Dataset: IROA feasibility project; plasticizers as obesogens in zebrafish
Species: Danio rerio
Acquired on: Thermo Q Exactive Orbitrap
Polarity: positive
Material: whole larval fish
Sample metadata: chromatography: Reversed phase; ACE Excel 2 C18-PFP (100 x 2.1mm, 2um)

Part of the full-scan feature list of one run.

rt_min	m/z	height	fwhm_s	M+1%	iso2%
0.67	136.482	4.5e4	2	-	-
0.68	169.097	2.6e5	2	-	-
0.68	283.018	2.4e5	2	-	-
0.68	323.074	2.2e5	2	10	-
0.68	163.063	1.6e5	1	-	-
0.68	298.992	1.3e5	2	-	-
0.68	82.052	1.2e5	2	-	-
0.68	145.487	1.0e5	2	-	-
0.68	171.017	1.0e5	1	-	-
0.68	129.014	9.6e4	2	-	-
0.68	323.031	8.6e4	2	-	-
0.68	136.940	6.8e4	2	-	-
0.68	206.081	6.6e4	1	-	-
0.68	186.101	6.6e4	2	-	-
0.68	180.029	6.3e4	1	-	-
0.68	129.576	5.8e4	2	-	-
0.68	145.098	5.4e4	2	-	-
0.68	131.081	5.4e4	3	-	-
0.68	112.087	5.3e4	2	-	-
0.68	150.535	5.2e4	1	-	-
0.68	278.880	4.9e4	1	-	-
0.68	412.874	4.7e4	1	-	-
0.68	75.055	4.6e4	3	-	-
0.68	170.508	4.3e4	3	-	-
0.68	132.070	3.4e5	2	-	-
0.68	171.025	2.6e5	1	-	-
0.68	193.929	2.0e5	2	-	-
0.68	86.065	1.9e5	2	-	-
0.68	262.139	1.4e5	1	-	-
0.68	172.952	1.4e5	2	-	-
0.68	223.962	1.3e5	3	-	-
0.68	113.053	1.1e5	2	-	-
0.68	284.078	1.0e5	2	-	-
0.68	211.940	8.7e4	2	-	-
0.68	241.974	8.1e4	2	-	-
0.68	107.047	8.1e4	2	-	-
0.68	269.976	7.8e4	2	-	-
0.68	182.936	7.4e4	3	-	-
0.68	130.098	7.3e4	2	-	-
0.68	158.092	7.1e4	1	-	-
0.68	336.069	7.0e4	2	-	-
0.68	210.932	6.9e4	3	-	-
0.68	234.956	6.7e4	2	-	-
0.68	257.124	6.6e4	1	-	-
0.68	85.059	6.5e4	2	-	-
0.68	421.009	6.0e4	1	-	-
0.68	116.498	5.9e4	2	-	-
0.68	181.070	5.9e4	2	-	-
0.68	111.012	5.9e4	2	-	-
0.68	185.960	5.8e4	1	-	-
0.68	271.102	5.7e4	1	-	-
0.68	175.471	5.6e4	2	27	-
0.68	334.898	5.2e4	2	-	-
0.68	407.918	5.2e4	2	-	-
0.68	119.503	5.1e4	2	-	-
0.68	314.904	4.8e4	2	-	-
0.68	162.019	4.7e4	2	-	-
0.68	211.008	4.5e4	1	-	-
0.68	130.509	4.4e4	2	-	-
0.68	136.931	3.8e5	3	-	-
0.68	154.941	3.7e5	3	-	-
0.68	252.917	2.5e5	2	-	-
0.68	155.043	2.5e5	2	-	-
0.68	163.977	2.3e5	2	-	-
0.68	275.933	2.1e5	2	-	-
0.68	87.055	1.8e5	2	-	-
0.68	182.533	1.7e5	2	-	-
0.68	128.006	1.6e5	3	-	-
0.68	273.047	1.6e5	2	-	-
0.68	332.884	1.5e5	2	-	-
0.68	207.004	1.4e5	2	-	-
0.68	366.079	1.1e5	2	-	-
0.68	151.087	1.0e5	2	-	-
0.68	291.906	9.0e4	2	-	-
0.68	203.129	8.5e4	2	-	-
0.68	84.064	8.5e4	11	-	-
0.68	279.047	6.9e4	2	-	-
0.68	239.935	6.6e4	2	-	-
0.68	267.040	6.4e4	1	-	-
0.68	104.075	4.7e4	2	-	-
0.69	121.012	3.7e5	3	-	-
0.69	116.011	3.1e5	2	-	-
0.69	109.028	2.4e5	3	-	-
0.69	231.064	2.3e5	1	-	-
0.69	294.905	2.3e5	3	-	-
0.69	201.054	2.0e5	1	-	-
0.69	112.007	1.4e5	4	-	-
0.69	236.927	1.3e5	2	-	-
0.69	176.961	1.2e5	2	-	-
0.69	197.988	1.0e5	2	-	-
0.69	218.984	1.0e5	3	-	-
0.69	140.482	9.5e4	1	-	-
0.69	107.493	9.4e4	3	-	-
0.69	430.860	9.3e4	1	-	-
0.69	234.907	9.0e4	2	-	-
0.69	147.476	8.0e4	2	-	-
0.69	131.064	7.1e4	3	-	-
0.69	392.882	5.2e4	1	-	-
0.69	295.904	5.1e4	2	-	-
0.69	216.063	2.4e5	2	-	-
0.69	243.025	2.0e5	3	-	-
0.69	120.076	1.6e5	1	-	-
0.69	145.061	1.5e5	2	-	-
0.69	140.011	1.5e5	2	-	-
0.69	223.998	1.4e5	2	-	-
0.69	149.487	1.3e5	2	-	-
0.69	195.003	1.2e5	2	-	-
0.69	329.942	1.0e5	2	28	-
0.69	132.520	7.2e4	3	-	-
0.69	278.063	6.3e4	1	-	-
0.69	359.921	6.0e4	1	-	-
0.69	149.999	5.2e4	1	-	-
0.70	171.005	2.4e5	2	-	-
0.70	251.035	1.6e5	2	-	-
0.70	170.011	1.6e5	2	-	-
0.70	119.081	1.5e5	2	-	-
0.70	259.058	1.5e5	1	-	-
0.70	200.947	9.8e4	3	-	-
0.70	116.995	8.2e4	2	-	-
0.70	108.011	6.4e4	2	-	-
0.70	213.978	6.2e4	2	-	-
0.70	127.021	6.1e4	2	-	-
0.70	169.986	5.4e4	2	-	-
0.70	279.956	4.5e4	1	-	-
0.70	74.023	2.1e5	3	-	-
0.70	158.021	5.1e4	2	-	-
0.70	113.107	8.8e4	3	-	-
0.70	229.906	7.2e4	2	-	-
0.70	128.998	4.9e4	2	-	-
0.71	261.037	3.8e5	3	4	-
0.71	185.032	1.7e5	2	-	-
0.71	215.069	1.3e5	1	-	-
0.71	380.976	7.8e4	2	-	-
0.71	245.079	6.5e4	2	-	-
0.71	228.071	4.9e4	4	-	-
0.71	350.084	4.4e4	1	-	-
0.71	170.092	2.6e5	2	-	-
0.71	283.000	1.3e5	2	-	-
0.71	75.031	5.5e4	4	-	-
0.71	154.016	5.3e4	2	-	-
0.71	175.143	2.3e5	2	-	-
0.71	231.028	1.7e5	2	-	-
0.71	142.048	1.6e5	2	-	-
0.71	293.145	1.1e5	1	-	-
0.71	151.047	1.0e5	1	-	-
0.71	164.074	5.4e4	2	-	-
0.71	121.062	5.3e4	2	-	-
0.71	149.940	5.2e4	2	-	-
0.71	206.124	5.1e4	1	-	-
0.71	429.067	4.9e4	1	-	-
0.71	185.023	4.6e4	2	-	-
0.72	91.058	3.7e5	2	-	-
0.72	106.086	2.9e5	2	-	-
0.72	172.957	1.7e5	2	-	-
0.72	174.954	8.1e4	2	-	-
0.72	316.994	7.9e4	2	-	-
0.72	233.026	7.2e4	3	-	-
0.72	191.040	6.5e4	3	-	-
0.72	208.982	6.1e4	2	-	-
0.72	183.086	4.7e4	2	-	-
0.72	269.017	1.9e5	2	-	-
0.72	206.055	1.2e5	2	-	-
0.72	140.995	9.4e4	3	-	-
0.72	220.092	8.7e4	3	-	-
0.72	152.037	7.3e4	2	-	-
0.72	129.066	6.5e4	4	-	-
0.72	270.118	6.2e4	1	-	-
0.72	172.520	5.1e4	1	-	-
0.72	265.023	2.5e5	2	-	-
0.72	168.006	1.5e5	2	-	-
0.72	159.001	8.4e4	2	-	-
0.72	219.026	7.9e4	2	-	-
0.72	131.047	7.6e4	3	-	-
0.72	179.514	6.5e4	2	-	-
0.72	76.076	5.6e4	1	-	-
0.72	91.052	5.3e4	2	-	-
0.72	287.063	4.6e4	2	-	-
0.73	180.086	3.8e5	2	9	-
0.73	141.032	1.1e5	1	-	-
0.73	150.037	8.0e4	2	-	-
0.73	129.055	5.1e4	2	-	-
0.73	131.027	4.7e4	1	-	-
0.73	145.050	3.8e5	3	7	-
0.73	130.525	3.6e5	2	-	-
0.73	151.039	2.9e5	2	14	-
0.73	200.043	2.4e5	2	-	-
0.73	163.060	2.0e5	2	-	-
0.73	148.536	1.9e5	2	-	-
0.73	140.033	1.5e5	2	-	-
0.73	285.119	1.5e5	3	-	-
0.73	119.018	1.1e5	2	-	-
0.73	190.082	8.0e4	4	-	-
0.73	280.995	6.5e4	3	-	-
0.73	160.044	5.4e4	2	-	-
0.73	177.086	5.4e4	2	-	-
0.73	85.028	3.7e5	3	-	-
0.73	128.023	1.2e5	2	-	-
0.73	121.520	5.7e4	2	-	-
0.73	138.512	4.4e4	1	-	-
0.74	98.512	2.8e5	3	-	-
